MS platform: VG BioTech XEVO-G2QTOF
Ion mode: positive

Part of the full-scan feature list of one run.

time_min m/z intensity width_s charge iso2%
6.13 163.043 2.2e2 2 - -
6.14 128.947 1.7e2 2 - -
6.14 553.197 2.6e2 2 - -
6.14 102.033 1.9e2 2 - -
6.14 498.215 1.7e2 2 - -
6.14 594.211 1.3e2 2 - -
6.14 400.361 2.1e2 1 - -
6.14 453.259 1.1e2 3 - -
6.15 186.960 2.9e2 1 - -
6.15 139.988 2.0e2 3 - -
6.15 225.152 1.2e2 2 - -
6.15 509.184 2.0e2 3 - -
6.15 610.172 1.5e2 1 - -
6.15 171.136 1.4e2 4 - -
6.15 147.929 1.3e2 1 - -
6.15 497.233 2.5e2 1 - -
6.15 593.209 2.4e2 1 - -
6.15 190.964 1.2e2 1 - -
6.15 182.963 1.2e2 2 - -
6.16 90.506 2.9e2 2 - -
6.16 149.931 1.4e2 2 - -
6.16 195.995 1.2e2 2 - -
6.16 157.998 1.2e2 2 - -
6.16 197.150 1.2e2 1 - -
6.16 560.300 2.8e2 1 - -
6.16 533.263 1.6e2 3 - -
6.16 532.273 1.4e2 2 - -
6.16 355.099 1.4e2 2 - -
6.17 128.951 2.3e2 1 - -
6.17 171.133 1.2e2 1 - -
6.17 511.193 3.4e2 1 - -
6.17 153.129 1.9e2 2 - -
6.17 400.358 1.8e2 2 - -
6.17 163.040 2.9e2 2 - -
6.18 609.172 3.6e2 2 - -
6.18 497.218 2.9e2 2 - -
6.18 516.226 1.6e2 3 - -
6.18 171.992 1.5e2 6 - -
6.18 156.990 1.3e2 2 - -
6.18 561.297 1.1e2 2 - -
